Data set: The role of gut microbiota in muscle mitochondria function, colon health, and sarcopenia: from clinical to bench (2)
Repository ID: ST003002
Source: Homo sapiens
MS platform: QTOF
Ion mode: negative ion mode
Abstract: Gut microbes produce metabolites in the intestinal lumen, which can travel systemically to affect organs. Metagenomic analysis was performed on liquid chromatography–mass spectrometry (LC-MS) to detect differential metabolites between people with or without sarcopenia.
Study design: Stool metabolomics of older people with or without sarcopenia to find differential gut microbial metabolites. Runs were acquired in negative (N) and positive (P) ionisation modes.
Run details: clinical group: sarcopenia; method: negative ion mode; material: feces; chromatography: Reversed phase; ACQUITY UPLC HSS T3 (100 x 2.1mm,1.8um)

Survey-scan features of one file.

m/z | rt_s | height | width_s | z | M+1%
631.235 | 357 | 4.6e2 | 2 | - | -
707.293 | 357 | 4.5e2 | 3 | - | -
268.953 | 357 | 3.0e2 | 14 | - | -
678.083 | 358 | 7.4e2 | 3 | - | -
426.065 | 358 | 5.1e2 | 3 | - | -
983.990 | 358 | 3.1e2 | 14 | - | -
323.185 | 359 | 4.8e2 | 5 | - | -
466.170 | 359 | 3.1e2 | 4 | - | -
519.379 | 359 | 8.9e2 | 3 | - | -
188.137 | 359 | 6.4e2 | 31 | - | -
527.266 | 360 | 3.9e2 | 15 | - | -
482.228 | 360 | 4.2e2 | 2 | - | -
210.950 | 360 | 3.3e2 | 10 | - | -
437.253 | 361 | 4.7e2 | 19 | - | -
385.168 | 361 | 3.3e2 | 3 | - | -
378.118 | 361 | 5.5e2 | 4 | - | -
222.831 | 361 | 4.6e2 | 20 | - | -
149.061 | 361 | 4.3e2 | 6 | - | -
515.266 | 362 | 3.9e2 | 3 | - | -
243.160 | 362 | 3.6e2 | 3 | - | -
311.998 | 362 | 3.2e2 | 11 | - | -
201.802 | 362 | 8.0e2 | 157 | - | -
211.946 | 362 | 3.9e2 | 9 | - | -
170.886 | 362 | 3.7e2 | 18 | - | -
467.299 | 362 | 3.6e2 | 3 | - | -
211.134 | 363 | 6.9e2 | 3 | - | -
354.009 | 363 | 6.8e2 | 2 | - | -
395.242 | 363 | 5.0e2 | 5 | - | -
251.127 | 363 | 4.7e2 | 2 | - | -
193.816 | 363 | 4.6e2 | 102 | - | -
356.006 | 363 | 3.6e2 | 2 | - | -
167.144 | 363 | 3.6e2 | 7 | - | -
373.168 | 363 | 3.9e2 | 4 | - | -
465.285 | 363 | 2.9e2 | 9 | - | -
466.170 | 364 | 1.0e3 | 5 | 1 | 29
325.201 | 364 | 3.9e2 | 9 | - | -
403.175 | 364 | 5.7e2 | 5 | - | -
439.151 | 364 | 3.6e2 | 5 | - | -
407.279 | 364 | 3.6e2 | 4 | - | -
527.319 | 364 | 2.8e2 | 7 | - | -
78.959 | 364 | 2.8e2 | 10 | - | -
557.205 | 365 | 1.2e3 | 3 | - | -
919.481 | 365 | 1.1e3 | 2 | - | -
544.214 | 365 | 7.5e2 | 3 | - | -
517.195 | 365 | 6.4e2 | 3 | - | -
579.187 | 365 | 4.6e2 | 2 | - | -
529.281 | 365 | 4.2e2 | 16 | - | -
584.103 | 365 | 3.9e2 | 2 | - | -
438.095 | 365 | 3.0e2 | 2 | - | -
573.230 | 365 | 9.4e2 | 3 | - | -
363.940 | 365 | 2.9e2 | 3 | - | -
495.331 | 366 | 9.8e2 | 4 | - | -
405.263 | 366 | 5.0e2 | 11 | - | -
541.242 | 366 | 6.8e2 | 5 | - | -
471.287 | 366 | 5.1e2 | 3 | - | -
220.846 | 366 | 4.6e2 | 19 | - | -
217.850 | 366 | 3.4e2 | 16 | - | -
315.126 | 367 | 1.2e3 | 38 | 2 | 44
341.196 | 367 | 6.8e2 | 9 | - | -
136.892 | 367 | 3.3e2 | 12 | - | -
385.220 | 367 | 3.2e2 | 3 | - | -
103.977 | 367 | 2.9e2 | 6 | - | -
417.923 | 367 | 7.0e2 | 3 | - | -
419.918 | 367 | 6.1e2 | 3 | - | -
223.840 | 367 | 5.8e2 | 21 | - | -
371.243 | 367 | 4.5e2 | 10 | - | -
210.949 | 367 | 3.7e2 | 6 | - | -
194.956 | 367 | 3.3e2 | 14 | - | -
481.280 | 367 | 2.7e2 | 4 | - | -
258.819 | 367 | 2.7e2 | 4 | - | -
227.129 | 368 | 3.2e2 | 4 | - | -
243.899 | 368 | 8.5e2 | 15 | - | -
625.338 | 368 | 3.6e2 | 2 | - | -
256.821 | 368 | 3.4e2 | 6 | - | -
511.325 | 369 | 2.9e2 | 8 | - | -
166.866 | 369 | 2.9e2 | 2 | - | -
211.946 | 370 | 5.1e2 | 6 | - | -
224.827 | 370 | 3.8e2 | 19 | - | -
467.299 | 370 | 3.1e2 | 3 | - | -
308.118 | 370 | 2.8e2 | 4 | - | -
119.947 | 370 | 2.8e2 | 4 | - | -
141.128 | 370 | 8.4e2 | 34 | - | -
393.193 | 370 | 4.1e2 | 7 | - | -
259.816 | 371 | 1.2e3 | 22 | - | -
443.210 | 371 | 5.4e2 | 4 | - | -
245.895 | 371 | 4.6e2 | 18 | - | -
316.134 | 371 | 1.2e3 | 57 | 2 | 40
201.834 | 371 | 6.9e2 | 23 | - | -
203.832 | 371 | 4.5e2 | 21 | - | -
407.279 | 371 | 4.4e2 | 4 | - | -
243.160 | 371 | 3.0e2 | 5 | - | -
423.274 | 371 | 2.9e2 | 6 | - | -
467.210 | 372 | 1.2e3 | 8 | 1 | 32
439.269 | 372 | 7.2e2 | 34 | - | -
198.907 | 372 | 4.8e2 | 14 | - | -
485.219 | 372 | 3.3e2 | 3 | - | -
983.991 | 372 | 3.1e2 | 9 | - | -
556.217 | 372 | 2.4e2 | 2 | - | -
413.199 | 372 | 1.2e3 | 3 | 1 | 28
483.294 | 372 | 3.4e2 | 10 | - | -
